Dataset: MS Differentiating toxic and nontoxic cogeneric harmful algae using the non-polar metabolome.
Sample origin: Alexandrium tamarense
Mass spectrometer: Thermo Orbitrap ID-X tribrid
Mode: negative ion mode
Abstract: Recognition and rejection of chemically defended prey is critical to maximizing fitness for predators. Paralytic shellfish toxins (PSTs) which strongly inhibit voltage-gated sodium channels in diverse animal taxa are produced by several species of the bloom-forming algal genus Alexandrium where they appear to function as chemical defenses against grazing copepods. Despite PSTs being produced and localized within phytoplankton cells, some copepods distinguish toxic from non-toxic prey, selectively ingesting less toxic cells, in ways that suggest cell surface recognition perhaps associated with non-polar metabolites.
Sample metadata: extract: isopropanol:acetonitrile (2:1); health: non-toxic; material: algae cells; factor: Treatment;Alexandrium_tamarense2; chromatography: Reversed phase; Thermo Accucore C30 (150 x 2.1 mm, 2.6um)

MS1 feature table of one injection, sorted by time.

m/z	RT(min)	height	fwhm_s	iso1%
327.254	1.97	5.2e5	10	32
1158.552	1.97	4.4e5	3	73
559.327	1.97	2.2e5	6	-
557.369	1.97	1.7e5	19	-
539.321	1.97	1.7e5	9	-
1465.970	1.97	1.6e5	43	-
173.436	1.97	1.3e5	4	-
553.376	1.98	3.7e5	33	40
588.375	1.98	3.5e5	6	-
655.442	1.98	2.3e5	10	-
456.342	1.98	1.6e5	29	-
828.567	1.99	2.5e5	4	48
1091.719	1.99	1.4e5	6	72
543.334	1.99	1.2e5	6	-
509.290	1.99	4.4e5	6	34
476.302	1.99	2.8e5	4	-
683.473	1.99	1.7e5	5	-
417.211	1.99	1.5e5	8	-
325.275	1.99	1.3e5	6	-
369.243	1.99	1.3e5	4	-
1513.098	2.00	6.4e5	4	100
271.228	2.00	6.1e5	6	-
699.381	2.00	1.7e5	5	-
481.329	2.00	1.6e5	4	-
763.947	2.00	1.6e5	6	-
1796.082	2.00	1.4e5	4	-
457.260	2.00	1.4e5	4	-
602.352	2.01	6.2e5	6	29
429.286	2.01	2.9e5	5	-
381.231	2.01	2.9e5	5	-
1654.089	2.01	2.6e5	4	105
709.384	2.02	4.4e5	7	44
421.260	2.02	1.3e5	6	-
1306.713	2.02	1.2e5	2	-
337.275	2.02	1.2e5	8	-
751.500	2.03	1.4e5	7	-
333.220	2.04	2.9e5	5	31
505.303	2.05	6.9e5	4	22
555.390	2.05	5.3e5	23	-
440.347	2.05	5.1e5	15	-
541.376	2.05	3.6e5	31	-
285.244	2.05	2.8e5	4	-
386.197	2.05	2.6e5	4	-
593.405	2.05	2.3e5	12	-
629.348	2.05	1.9e5	7	-
445.260	2.05	1.6e5	6	-
646.417	2.05	1.4e5	3	-
737.485	2.05	1.2e5	7	-
499.365	2.06	5.3e5	14	38
409.227	2.06	2.5e5	4	-
579.390	2.06	2.4e5	9	-
618.385	2.06	2.0e5	9	-
887.482	2.06	1.7e5	6	55
949.481	2.06	1.7e5	3	-
761.412	2.06	1.4e5	3	-
425.252	2.06	1.3e5	3	-
459.289	2.06	1.3e5	3	-
638.435	2.06	1.3e5	7	-
491.269	2.06	1.2e5	3	-
467.338	2.07	6.6e5	31	-
734.186	2.07	2.2e5	3	-
773.414	2.07	1.8e5	8	-
615.332	2.07	1.5e5	5	-
425.258	2.08	4.8e5	4	-
789.331	2.08	1.5e5	3	-
625.343	2.08	1.4e5	4	-
407.317	2.09	6.7e5	6	-
560.380	2.09	4.6e5	4	58
383.328	2.09	3.0e5	4	-
341.306	2.09	2.8e5	6	-
275.202	2.09	2.4e5	4	-
665.325	2.09	2.0e5	4	-
661.486	2.09	1.9e5	3	-
562.359	2.09	1.3e5	4	-
397.260	2.09	1.2e5	6	-
670.417	2.10	4.1e5	5	49
538.316	2.10	3.6e5	6	27
790.511	2.10	3.6e5	4	-
401.255	2.10	3.5e5	2	-
375.127	2.10	3.2e5	3	-
791.515	2.10	3.0e5	3	-
401.235	2.10	2.6e5	3	-
156.981	2.10	1.6e5	6	-
1270.532	2.10	1.4e5	3	-
881.447	2.10	1.3e5	3	-
611.470	2.11	6.5e5	3	44
401.164	2.11	5.0e5	3	-
159.975	2.11	4.6e5	7	-
513.311	2.11	3.3e5	4	-
523.259	2.11	2.4e5	3	-
468.342	2.11	2.3e5	30	-
489.336	2.11	2.2e5	4	-
349.236	2.11	2.2e5	2	-
435.243	2.11	1.9e5	3	-
545.363	2.11	1.9e5	8	-
948.533	2.11	1.8e5	6	-
173.436	2.11	1.7e5	6	-
1043.500	2.11	1.4e5	4	-
525.345	2.11	1.4e5	12	-
377.237	2.11	7.7e5	3	18
381.247	2.11	5.7e5	6	27
403.205	2.11	4.8e5	4	-
489.278	2.11	3.9e5	4	-
413.270	2.11	3.7e5	4	-
399.348	2.11	3.2e5	5	-
367.231	2.11	1.9e5	5	-
688.180	2.11	1.9e5	3	-
775.431	2.11	1.8e5	3	-
939.475	2.11	1.7e5	4	-
405.202	2.11	1.6e5	3	-
547.378	2.11	1.6e5	3	-
515.339	2.11	1.5e5	3	-
505.285	2.11	1.3e5	3	-
671.438	2.11	1.2e5	11	-
595.421	2.12	7.4e5	13	42
569.405	2.12	6.7e5	12	36
859.452	2.12	4.8e5	4	46
427.307	2.12	4.8e5	6	31
987.515	2.12	4.6e5	4	73
567.390	2.12	4.6e5	23	41
513.381	2.12	4.0e5	13	-
735.409	2.12	3.7e5	4	-
623.416	2.12	3.3e5	5	-
493.354	2.12	3.2e5	4	-
501.287	2.12	3.1e5	4	-
730.408	2.12	2.9e5	3	-
599.452	2.12	2.6e5	9	-
607.421	2.12	2.5e5	6	-
557.405	2.12	2.4e5	8	-
537.275	2.12	2.3e5	3	-
753.404	2.12	2.3e5	9	-
323.259	2.12	2.3e5	5	-
755.494	2.12	2.1e5	6	-
701.373	2.12	2.1e5	5	-
707.474	2.12	1.9e5	12	-
559.377	2.12	1.7e5	8	-
693.458	2.12	1.7e5	10	-
697.453	2.12	1.7e5	19	-
765.516	2.12	1.7e5	18	-
587.322	2.12	1.7e5	2	-
767.495	2.12	1.6e5	6	-
639.411	2.12	1.6e5	34	-
552.400	2.12	1.6e5	15	-
657.458	2.12	1.6e5	3	-
408.320	2.12	1.6e5	6	-
442.326	2.12	1.4e5	13	-
477.359	2.12	1.3e5	4	-
583.421	2.13	6.9e5	12	50
471.370	2.13	6.5e5	6	29
639.447	2.13	5.4e5	9	44
537.381	2.13	5.0e5	10	35
421.333	2.13	4.7e5	4	37
611.416	2.13	4.4e5	17	41
669.458	2.13	4.3e5	7	37
651.448	2.13	4.2e5	5	-
523.365	2.13	4.2e5	6	35
597.400	2.13	4.0e5	4	44
667.443	2.13	3.3e5	9	-
710.505	2.13	3.1e5	3	-
697.362	2.13	3.0e5	4	-
653.427	2.13	3.0e5	6	-
439.286	2.13	2.9e5	8	-
941.491	2.13	2.5e5	7	-
711.469	2.13	2.4e5	6	-
577.411	2.13	2.1e5	6	-
401.270	2.13	2.1e5	3	-
739.536	2.13	2.0e5	3	-
865.463	2.13	2.0e5	4	-
739.500	2.13	1.9e5	23	-
556.393	2.13	1.9e5	15	-
549.275	2.13	1.9e5	3	-
709.453	2.13	1.6e5	9	-
795.527	2.13	1.5e5	5	-
543.391	2.13	1.5e5	28	-
542.379	2.13	1.4e5	22	-
698.493	2.13	1.3e5	4	-
741.479	2.13	1.3e5	12	-
1071.531	2.13	1.2e5	4	-
511.365	2.14	7.2e5	22	34
399.312	2.14	6.0e5	7	38
199.805	2.14	5.8e5	4	-
565.410	2.14	5.8e5	6	38
564.108	2.14	5.3e5	2	-
527.397	2.14	5.3e5	12	40
854.543	2.14	5.1e5	4	65
653.463	2.14	4.9e5	22	49
562.111	2.14	4.0e5	2	-
662.346	2.14	3.8e5	4	49
613.432	2.14	3.5e5	17	-
637.432	2.14	3.4e5	10	60
485.349	2.14	3.1e5	22	-
655.442	2.14	3.1e5	10	-
599.416	2.14	2.9e5	15	-
695.474	2.14	2.9e5	6	66
521.386	2.14	2.9e5	18	-
421.275	2.14	2.9e5	6	-
621.437	2.14	2.8e5	17	-
669.184	2.14	2.5e5	3	-
438.331	2.14	2.4e5	8	-
713.389	2.14	2.3e5	3	-
641.427	2.14	2.3e5	15	-
737.485	2.14	2.1e5	4	-
769.511	2.14	1.9e5	6	-
954.501	2.14	1.9e5	6	-
721.490	2.14	1.9e5	8	-
699.505	2.14	1.8e5	8	-
723.469	2.14	1.7e5	11	-
781.511	2.14	1.7e5	10	-
751.500	2.14	1.6e5	13	-
665.427	2.14	1.6e5	5	-
549.381	2.14	1.6e5	7	-
685.453	2.14	1.6e5	10	-
677.463	2.14	1.5e5	7	-
543.428	2.14	1.4e5	13	-
906.560	2.14	1.3e5	7	-
456.342	2.14	1.2e5	5	-
625.395	2.14	1.2e5	3	-
833.437	2.15	7.7e5	4	63
485.386	2.15	7.5e5	5	32
195.811	2.15	7.3e5	4	-
597.437	2.15	6.8e5	20	41
353.306	2.15	6.7e5	4	-
720.352	2.15	6.6e5	3	30
854.491	2.15	6.3e5	4	34
413.364	2.15	5.8e5	6	37
581.405	2.15	5.6e5	15	41
579.426	2.15	5.3e5	11	55
723.417	2.15	4.8e5	4	69
625.432	2.15	4.7e5	13	35
753.410	2.15	4.5e5	4	-
551.397	2.15	4.3e5	15	-
499.401	2.15	4.3e5	12	-
507.370	2.15	4.2e5	12	-
475.268	2.15	3.9e5	4	-
709.490	2.15	3.7e5	6	-
683.474	2.15	3.7e5	6	31
852.478	2.15	3.7e5	6	-
639.388	2.15	3.6e5	2	-
729.404	2.15	3.4e5	5	-
725.485	2.15	3.3e5	6	-
703.388	2.15	3.2e5	4	50
585.437	2.15	3.1e5	4	-
535.402	2.15	3.0e5	7	-
719.257	2.15	2.9e5	3	-
609.400	2.15	2.9e5	5	-
1005.507	2.15	2.6e5	6	66
753.516	2.15	2.4e5	7	-
325.184	2.15	2.4e5	6	-
558.192	2.15	2.4e5	3	-
174.828	2.15	2.2e5	7	-
713.485	2.15	2.2e5	9	-
1131.575	2.15	2.2e5	6	-
511.438	2.15	2.0e5	7	-
868.459	2.15	2.0e5	3	-
671.474	2.15	2.0e5	9	-
863.447	2.15	2.0e5	4	-
470.394	2.15	2.0e5	6	-
783.526	2.15	1.9e5	8	-
663.448	2.15	1.9e5	6	-
735.505	2.15	1.8e5	14	-
571.421	2.15	1.7e5	21	-
707.420	2.15	1.7e5	4	-
727.500	2.15	1.7e5	19	-
797.541	2.15	1.6e5	5	-
755.532	2.15	1.5e5	9	-
699.469	2.15	1.5e5	13	-
519.301	2.15	1.5e5	4	-
741.381	2.15	1.3e5	6	-
756.494	2.15	1.2e5	8	-
590.346	2.16	7.6e5	3	-
861.468	2.16	6.3e5	5	-
609.437	2.16	5.6e5	7	48
755.420	2.16	5.5e5	3	49
479.375	2.16	5.1e5	15	-
705.404	2.16	3.8e5	4	-
501.267	2.16	3.6e5	4	-
627.447	2.16	2.8e5	15	-
697.490	2.16	2.7e5	20	-
438.367	2.16	2.7e5	7	-
676.415	2.16	2.5e5	7	-
1305.711	2.16	2.5e5	2	-
585.400	2.16	2.4e5	23	-
788.496	2.16	1.9e5	3	79
652.451	2.16	1.6e5	9	-
463.344	2.16	1.6e5	13	-
685.489	2.16	1.6e5	4	-
966.541	2.16	1.6e5	9	-
809.542	2.16	1.2e5	13	-
395.263	2.17	5.2e5	4	-
765.355	2.17	2.5e5	4	93
724.509	2.17	1.7e5	7	-
642.467	2.17	1.6e5	6	-
505.354	2.17	1.5e5	3	-
529.412	2.17	1.3e5	3	-
564.344	2.17	1.3e5	4	-
556.429	2.17	1.3e5	12	-
879.478	2.18	7.3e5	4	37
355.321	2.18	4.0e5	6	-
497.295	2.18	2.5e5	2	-
449.268	2.18	2.2e5	3	-
724.409	2.18	1.9e5	4	89
735.399	2.18	1.7e5	2	-
548.382	2.18	1.7e5	3	-
174.829	2.19	2.9e5	6	-
583.315	2.19	2.9e5	6	-
379.252	2.19	2.6e5	3	-
176.826	2.19	1.3e5	3	-
373.010	2.19	1.3e5	7	-
823.558	2.19	1.2e5	9	-
439.274	2.20	5.1e5	4	28
755.426	2.20	4.9e5	3	48
961.517	2.20	4.8e5	4	50
539.233	2.20	3.0e5	2	-
918.990	2.20	2.7e5	3	-
562.323	2.20	2.5e5	3	-
1061.466	2.20	1.5e5	4	-
852.466	2.20	1.2e5	3	-
505.312	2.20	1.2e5	3	-
503.315	2.21	4.3e5	4	-
301.217	2.21	4.0e5	3	-
1726.068	2.21	2.8e5	3	129
344.080	2.21	2.7e5	2	-
909.409	2.21	2.5e5	2	-
487.320	2.21	2.4e5	4	-
847.452	2.21	2.3e5	4	-
369.207	2.21	2.3e5	4	-
299.099	2.21	1.6e5	12	-
413.339	2.21	1.6e5	4	-
699.412	2.21	1.6e5	5	-
881.449	2.22	6.8e5	4	41
425.364	2.22	6.6e5	13	35
489.278	2.22	4.1e5	4	-
1415.784	2.22	3.7e5	3	-
767.426	2.22	3.6e5	3	-
703.338	2.22	3.4e5	4	-
483.300	2.22	3.0e5	3	-
521.361	2.22	2.7e5	4	-
1680.065	2.22	2.2e5	2	-
479.339	2.22	1.7e5	5	-
777.456	2.22	1.4e5	4	-
172.832	2.22	3.0e5	6	-
667.404	2.22	2.6e5	3	-
1432.811	2.22	2.2e5	3	-
469.382	2.22	2.2e5	7	-
339.233	2.22	2.2e5	2	-
427.380	2.22	2.0e5	4	-
385.332	2.22	1.2e5	5	-
708.888	2.23	6.8e5	4	-
365.236	2.23	6.0e5	3	-
748.431	2.23	5.4e5	3	-
1756.115	2.23	3.8e5	4	121
853.478	2.23	3.3e5	3	63
563.343	2.23	3.1e5	3	-
404.302	2.23	2.9e5	3	-
711.231	2.23	2.5e5	4	67
603.430	2.23	2.4e5	4	-
297.244	2.23	1.7e5	7	-
573.419	2.23	1.4e5	3	-
377.142	2.24	7.6e5	3	-
816.512	2.24	7.5e5	4	51
699.195	2.24	3.5e5	4	52
658.372	2.24	2.9e5	4	-
1710.108	2.24	2.8e5	3	87
657.404	2.24	2.8e5	4	-
552.332	2.24	2.7e5	8	-
655.388	2.24	2.2e5	10	-
789.381	2.24	1.9e5	4	-
818.543	2.24	1.9e5	3	-
719.438	2.24	1.3e5	4	-
399.275	2.24	1.3e5	3	-
557.405	2.24	1.2e5	3	-
703.145	2.25	6.5e5	6	39
912.935	2.25	6.1e5	8	24
825.444	2.25	5.3e5	3	57
277.218	2.25	3.2e5	4	-
915.515	2.25	3.1e5	4	-
564.354	2.25	2.4e5	4	-
797.472	2.25	2.2e5	5	-
779.532	2.25	1.4e5	14	-
1071.531	2.25	1.4e5	4	-
671.474	2.25	1.4e5	6	-
817.413	2.25	1.4e5	2	-
367.322	2.25	1.4e5	3	-
882.574	2.26	4.0e5	3	-
685.398	2.26	3.5e5	4	67
482.349	2.26	3.0e5	3	-
974.585	2.26	1.9e5	3	-
710.493	2.26	1.6e5	4	-
724.465	2.26	1.3e5	4	-
420.289	2.27	7.9e5	4	25
723.417	2.27	4.4e5	4	-
544.296	2.27	3.4e5	3	-
384.312	2.27	2.6e5	3	-
713.388	2.27	2.1e5	3	-
587.408	2.27	1.4e5	7	-
378.276	2.28	1.7e5	3	-
1033.539	2.28	1.6e5	12	-
511.328	2.28	1.3e5	8	-
629.322	2.29	6.8e5	4	32
1335.827	2.29	3.6e5	3	73
